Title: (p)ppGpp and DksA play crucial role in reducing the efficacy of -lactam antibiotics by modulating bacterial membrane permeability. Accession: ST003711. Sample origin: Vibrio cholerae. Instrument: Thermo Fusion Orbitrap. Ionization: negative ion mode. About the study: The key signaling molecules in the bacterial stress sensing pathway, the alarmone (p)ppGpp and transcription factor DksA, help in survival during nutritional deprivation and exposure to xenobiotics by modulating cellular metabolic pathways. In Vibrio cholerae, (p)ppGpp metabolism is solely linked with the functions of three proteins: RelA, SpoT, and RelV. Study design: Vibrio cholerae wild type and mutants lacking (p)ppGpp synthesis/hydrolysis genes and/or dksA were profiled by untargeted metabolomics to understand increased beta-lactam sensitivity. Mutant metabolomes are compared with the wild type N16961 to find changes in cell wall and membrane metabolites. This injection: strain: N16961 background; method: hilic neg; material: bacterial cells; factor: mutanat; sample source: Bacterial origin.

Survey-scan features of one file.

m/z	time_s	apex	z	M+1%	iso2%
156.925	393	8.9e3	-	-	-
482.722	393	8.3e3	-	-	-
500.727	393	8.1e3	-	-	-
418.724	393	7.7e3	-	-	-
246.832	393	7.3e3	-	-	-
124.040	393	7.0e3	-	-	-
708.121	393	6.9e3	-	-	-
183.103	393	6.1e3	-	-	-
466.748	393	6.1e3	-	-	-
618.655	393	6.1e3	-	-	-
194.906	393	5.8e3	-	-	-
177.092	393	5.8e3	-	-	-
402.750	393	5.8e3	-	-	-
524.772	393	5.7e3	-	-	-
348.820	393	5.2e3	-	-	-
288.157	393	4.7e3	-	-	-
406.949	393	4.3e3	-	-	-
300.890	393	4.3e3	-	-	-
290.861	395	2.8e4	-	-	-
116.928	395	2.3e4	-	-	-
174.992	395	1.3e4	-	-	-
366.791	395	1.2e4	-	-	-
242.151	395	1.2e4	-	-	-
390.836	395	1.1e4	-	-	-
110.036	395	8.0e3	-	-	-
420.721	395	7.1e3	-	-	-
404.747	395	6.6e3	-	-	-
169.087	395	6.4e3	-	-	-
221.067	395	6.1e3	-	-	-
396.909	395	4.8e3	-	-	-
540.680	395	4.8e3	-	-	-
282.791	397	1.3e4	-	-	-
130.957	397	1.1e4	-	-	-
284.788	397	1.0e4	-	-	-
135.921	397	1.0e4	-	-	-
266.817	397	9.5e3	-	-	-
456.698	397	8.3e3	-	-	-
504.787	397	8.1e3	-	-	-
464.768	397	7.9e3	-	-	-
135.031	397	6.9e3	-	-	-
488.813	397	6.7e3	-	-	-
95.025	397	6.5e3	-	-	-
578.719	397	5.4e3	-	-	-
111.045	397	5.1e3	-	-	-
538.701	397	4.6e3	-	-	-
110.899	398	4.4e4	-	-	-
92.928	398	3.0e4	-	-	-
404.812	398	2.6e4	-	-	-
388.838	398	2.1e4	-	-	-
94.925	398	1.8e4	-	-	-
258.039	398	1.5e4	-	-	-
364.794	398	1.3e4	-	-	-
366.856	398	9.1e3	-	-	-
510.860	398	7.9e3	-	-	-
462.771	398	7.6e3	-	-	-
248.811	398	7.4e3	-	-	-
526.769	398	7.0e3	-	-	-
87.045	398	7.0e3	-	-	-
223.082	398	6.0e3	-	-	-
172.106	398	5.5e3	-	-	-
440.724	398	5.4e3	-	-	-
119.947	398	5.3e3	-	-	-
390.797	398	5.0e3	-	-	-
368.854	398	4.8e3	-	-	-
169.877	400	1.6e4	-	-	-
274.141	400	9.0e3	-	-	-
478.745	400	8.7e3	-	-	-
480.742	400	7.4e3	-	-	-
274.887	400	6.3e3	-	-	-
171.874	400	5.9e3	-	-	-
454.701	400	5.4e3	-	-	-
110.900	400	5.3e3	-	-	-
563.183	402	1.6e4	-	-	-
503.162	402	1.4e4	-	-	-
151.061	402	7.3e3	-	-	-
215.010	402	6.5e3	-	-	-
562.745	402	5.0e3	-	-	-
99.926	402	4.7e3	-	-	-
764.087	404	2.5e4	-	-	-
702.087	404	2.3e4	-	-	-
740.043	404	2.1e4	-	-	-
650.136	404	1.4e4	-	-	-
726.132	404	1.3e4	-	-	-
143.915	404	1.1e4	-	-	-
704.083	404	9.1e3	-	-	-
112.896	404	7.7e3	-	-	-
543.945	404	6.5e3	-	-	-
163.076	404	4.3e3	-	-	-
335.186	406	1.3e4	-	-	-
417.322	406	7.5e3	-	-	-
600.767	406	7.4e3	-	-	-
586.790	406	6.9e3	-	-	-
372.864	406	6.4e3	-	-	-
223.020	406	5.0e3	-	-	-
281.091	407	1.7e4	-	-	-
217.119	407	1.7e4	-	-	-
178.841	407	9.5e3	-	-	-
248.973	407	8.4e3	-	-	-
257.240	407	7.6e3	-	-	-
354.859	407	6.8e3	-	-	-
158.912	407	6.5e3	-	-	-
173.118	407	5.5e3	-	-	-
658.725	407	5.3e3	-	-	-
387.276	407	5.1e3	-	-	-
446.797	407	5.0e3	-	-	-
322.744	407	4.6e3	-	-	-
140.035	407	4.6e3	-	-	-
486.815	409	1.0e4	-	-	-
180.840	409	7.8e3	-	-	-
127.015	409	7.5e3	-	-	-
151.040	409	6.0e3	-	-	-
550.814	409	5.7e3	-	-	-
346.964	409	5.1e3	-	-	-
171.077	409	4.7e3	-	-	-
121.039	409	4.5e3	-	-	-
442.826	409	4.5e3	-	-	-
642.170	411	3.2e4	-	-	-
251.071	411	2.4e4	-	-	-
231.135	411	2.2e4	-	-	-
273.032	411	2.0e4	-	-	-
167.877	411	1.8e4	-	-	-
254.885	411	1.6e4	-	-	-
150.002	411	1.2e4	-	-	-
159.965	411	1.1e4	-	-	-
368.893	411	8.2e3	-	-	-
125.900	411	7.8e3	-	-	-
136.863	411	7.6e3	-	-	-
191.108	411	6.7e3	-	-	-
256.882	411	6.4e3	-	-	-
213.186	411	6.0e3	-	-	-
466.870	411	5.9e3	-	-	-
330.815	411	5.6e3	-	-	-
153.030	411	5.5e3	-	-	-
246.872	411	5.3e3	-	-	-
134.944	411	5.2e3	-	-	-
240.798	411	4.9e3	-	-	-
408.828	411	4.7e3	-	-	-
378.886	411	4.6e3	-	-	-
162.940	411	4.4e3	-	-	-
118.969	413	2.2e4	-	-	-
178.843	413	1.5e4	-	-	-
176.843	413	1.3e4	-	-	-
134.926	413	1.2e4	-	-	-
246.814	413	1.1e4	-	-	-
502.790	413	1.1e4	-	-	-
91.030	413	1.0e4	-	-	-
102.957	413	6.5e3	-	-	-
241.181	413	6.3e3	-	-	-
344.849	413	5.7e3	-	-	-
112.023	413	5.4e3	-	-	-
608.837	413	5.4e3	-	-	-
143.991	413	5.2e3	-	-	-
112.040	413	5.0e3	-	-	-
168.980	413	4.5e3	-	-	-
725.236	414	2.3e4	-	-	-
99.006	414	2.0e4	-	-	-
236.919	414	1.5e4	-	-	-
227.044	414	1.1e4	-	-	-
334.896	414	9.9e3	-	-	-
346.789	414	9.1e3	-	-	-
310.851	414	7.9e3	-	-	-
360.823	414	7.2e3	-	-	-
540.745	414	7.0e3	-	-	-
212.874	414	6.7e3	-	-	-
270.916	414	6.5e3	-	-	-
155.071	414	6.5e3	-	-	-
167.983	414	5.5e3	-	-	-
375.249	414	5.3e3	-	-	-
267.197	414	5.1e3	-	-	-
160.911	414	4.7e3	-	-	-
270.859	416	3.3e4	-	-	-
272.856	416	1.7e4	-	-	-
326.825	416	1.4e4	-	-	-
228.848	416	9.8e3	-	-	-
370.815	416	9.5e3	-	-	-
94.980	416	8.6e3	-	-	-
328.823	416	8.0e3	-	-	-
542.743	416	7.1e3	-	-	-
236.971	416	6.2e3	-	-	-
172.958	416	6.0e3	-	-	-
92.025	416	5.6e3	-	-	-
602.764	416	5.4e3	-	-	-
272.838	416	5.4e3	-	-	-
380.889	416	4.7e3	-	-	-
334.838	418	2.5e4	-	-	-
160.949	418	2.4e4	-	-	-
432.815	418	2.4e4	-	-	-
236.861	418	2.3e4	-	-	-
370.833	418	1.8e4	-	-	-
116.959	418	1.6e4	-	-	-
468.810	418	1.2e4	-	-	-
254.891	418	1.2e4	-	-	-
424.802	418	1.0e4	-	-	-
298.881	418	8.9e3	-	-	-
238.877	418	7.1e3	-	-	-
372.813	418	6.5e3	-	-	-
354.820	418	6.3e3	-	-	-
90.936	418	6.1e3	-	-	-
532.791	418	5.9e3	-	-	-
468.792	418	5.6e3	-	-	-
114.980	420	4.9e4	-	-	-
394.860	420	3.5e4	-	-	-
296.882	420	3.4e4	-	-	-
448.847	420	2.7e4	-	-	-
157.009	420	2.3e4	-	-	-
224.166	420	1.8e4	-	-	-
530.793	420	1.2e4	-	-	-
352.868	420	1.2e4	-	-	-
396.858	420	1.1e4	-	-	-
264.961	420	7.0e3	-	-	-
160.968	420	6.1e3	-	-	-
434.831	420	5.5e3	-	-	-
280.888	421	4.9e4	-	-	-
574.819	421	4.8e4	-	-	-
350.870	421	3.8e4	-	-	-
476.842	421	3.6e4	-	-	-
286.890	421	2.9e4	-	-	-
396.894	421	2.6e4	-	-	-
298.917	421	2.6e4	-	-	-
688.791	421	2.3e4	-	-	-
482.844	421	2.1e4	-	-	-
118.931	421	2.1e4	-	-	-
492.837	421	2.1e4	-	-	-
386.865	421	1.8e4	-	-	-
674.794	421	1.8e4	-	-	-
590.814	421	1.8e4	-	-	-
564.790	421	1.7e4	-	-	-
644.801	421	1.7e4	-	-	-
546.824	421	1.5e4	-	-	-
380.863	421	1.4e4	-	-	-
288.888	421	1.4e4	-	-	-
156.970	421	1.4e4	-	-	-
690.789	421	1.2e4	-	-	-
478.840	421	1.1e4	-	-	-
156.876	421	1.0e4	-	-	-
624.811	421	8.8e3	-	-	-
144.954	421	8.8e3	-	-	-
494.835	421	8.2e3	-	-	-
336.854	421	7.4e3	-	-	-
604.866	423	5.4e4	-	-	-
784.789	423	4.7e4	-	-	-
328.901	423	4.2e4	-	-	-
646.877	423	4.2e4	-	-	-
648.856	423	4.1e4	-	-	-
550.879	423	4.0e4	-	-	-
672.796	423	3.8e4	-	-	-
452.902	423	3.8e4	-	-	-
438.905	423	3.8e4	-	-	-
384.867	423	3.8e4	-	-	-
324.914	423	2.8e4	-	-	-
156.468	423	2.7e4	-	-	-
494.871	423	2.7e4	-	-	-
139.976	423	2.5e4	-	-	-
786.787	423	2.5e4	-	-	-
426.878	423	2.4e4	-	-	-
354.925	423	2.4e4	-	-	-
330.898	423	2.3e4	-	-	-
242.950	423	2.1e4	-	-	-
576.817	423	2.0e4	-	-	-
230.924	423	1.8e4	-	-	-
662.767	423	1.7e4	-	-	-
160.993	423	1.4e4	-	-	-
143.970	423	1.4e4	-	-	-
590.850	423	1.3e4	-	-	-
120.928	423	8.5e3	-	-	-
396.877	423	7.5e3	-	-	-
97.977	423	7.3e3	-	-	-
232.921	423	6.0e3	-	-	-
179.038	425	5.0e4	-	-	-
264.914	425	1.7e4	-	-	-
156.470	425	1.6e4	-	-	-
157.514	425	1.5e4	-	-	-
178.973	428	5.3e4	-	-	-
746.987	428	5.0e4	-	-	-
658.955	428	5.0e4	-	-	-
606.999	428	3.6e4	-	-	-
712.964	428	3.0e4	-	-	-
651.009	428	2.5e4	-	-	-
852.952	428	2.3e4	-	-	-
194.989	430	5.4e4	-	-	-
102.957	430	3.4e4	-	-	-
705.985	430	2.9e4	-	-	-
606.971	430	2.7e4	-	-	-
565.969	430	2.2e4	-	-	-
368.977	430	2.2e4	-	-	-
211.009	430	1.7e4	-	-	-
714.955	432	5.1e4	-	-	-
647.972	432	3.9e4	-	-	-
348.966	432	3.7e4	-	-	-
260.976	432	3.1e4	-	-	-
802.954	432	2.5e4	-	-	-
484.978	432	2.0e4	-	-	-
661.970	434	5.4e4	-	-	-
429.023	434	3.2e4	-	-	-
994.955	434	3.2e4	-	-	-
402.974	434	2.7e4	-	-	-
222.137	434	2.6e4	-	-	-
304.972	434	2.4e4	-	-	-
140.914	434	2.3e4	-	-	-
140.973	434	2.0e4	-	-	-
639.956	434	1.7e4	-	-	-
126.983	434	1.6e4	-	-	-
721.960	435	4.8e4	-	-	-
620.968	435	4.4e4	-	-	-
676.993	435	3.6e4	-	-	-
682.974	435	3.4e4	-	-	-
960.964	435	3.4e4	-	-	-
884.957	435	3.2e4	-	-	-
685.977	435	3.2e4	-	-	-
550.949	435	2.9e4	-	-	-
430.969	435	2.7e4	-	-	-
830.949	435	2.4e4	-	-	-
779.960	435	2.3e4	-	-	-
306.445	437	4.7e4	-	-	-
166.994	437	4.4e4	-	-	-
140.947	437	3.7e4	-	-	-
725.988	437	3.5e4	-	-	-
632.952	437	3.5e4	-	-	-
796.958	437	3.4e4	-	-	-
364.961	437	3.4e4	-	-	-
878.960	437	3.2e4	-	-	-
579.967	437	3.1e4	-	-	-
141.086	437	2.9e4	-	-	-
141.120	437	2.7e4	-	-	-
266.963	437	2.6e4	-	-	-
600.971	437	2.5e4	-	-	-
904.988	437	2.1e4	-	-	-
140.989	437	2.1e4	-	-	-
748.945	437	1.7e4	-	-	-
617.228	437	1.5e4	-	-	-
803.963	439	5.0e4	-	-	-
995.043	439	4.8e4	-	-	-
773.495	439	4.5e4	-	-	-
567.986	439	4.3e4	-	-	-
978.002	439	4.0e4	-	-	-
282.958	439	3.9e4	-	-	-
912.952	439	3.8e4	-	-	-
144.024	439	3.4e4	-	-	-
222.978	439	2.8e4	-	-	-
989.983	439	2.5e4	-	-	-
141.043	439	2.2e4	-	-	-
528.967	439	2.2e4	-	-	-
546.963	439	1.8e4	-	-	-
822.984	439	1.8e4	-	-	-
702.971	441	4.8e4	-	-	-
688.974	441	4.5e4	-	-	-
628.478	441	4.1e4	-	-	-
140.947	441	3.8e4	-	-	-
609.489	441	3.3e4	2	65	-
140.964	441	3.0e4	-	-	-
140.993	441	3.0e4	-	-	-
141.057	441	2.8e4	-	-	-
141.068	441	2.7e4	-	-	-
764.977	441	2.6e4	-	-	-
527.991	441	2.5e4	-	-	-
942.999	441	2.4e4	-	-	-
755.953	441	2.4e4	-	-	-
141.059	441	1.9e4	-	-	-
885.966	443	4.4e4	2	54	-
616.998	443	4.3e4	-	-	-
347.020	443	4.2e4	-	-	-
223.061	443	3.7e4	-	-	-
948.981	443	3.6e4	-	-	-
650.491	443	3.6e4	-	-	-
802.516	443	3.4e4	-	-	-
140.833	443	2.6e4	-	-	-
628.966	443	2.1e4	-	-	-
795.007	443	2.0e4	-	-	-
770.977	443	2.0e4	-	-	-
127.019	443	1.9e4	-	-	-
968.470	443	1.8e4	-	-	-
171.027	443	1.7e4	-	-	-
303.611	445	4.8e4	-	-	-
387.121	445	4.1e4	-	-	-
385.009	445	3.8e4	-	-	-
967.969	445	3.2e4	-	-	-
896.501	445	3.1e4	-	-	-
140.914	445	3.0e4	-	-	-
363.986	445	2.8e4	-	-	-
386.929	445	2.8e4	-	-	-
446.964	445	2.4e4	-	-	-
182.013	445	2.4e4	-	-	-
466.339	445	2.1e4	-	-	-
784.975	446	5.4e4	-	-	-
635.992	446	5.2e4	-	-	-
831.036	446	3.7e4	-	-	-
141.087	446	3.2e4	-	-	-
872.539	446	3.2e4	-	-	-
978.504	446	3.0e4	-	-	-
587.476	446	3.0e4	-	-	-
200.973	446	2.6e4	-	-	-
785.476	446	2.2e4	-	-	-
469.156	446	2.2e4	-	-	-
304.960	448	5.0e4	-	-	-
985.512	448	4.9e4	-	-	-
141.462	448	4.8e4	-	-	-
954.041	448	4.7e4	-	-	-
528.985	448	4.7e4	-	-	-
691.492	448	4.5e4	2	56	-
553.012	448	4.0e4	-	-	-
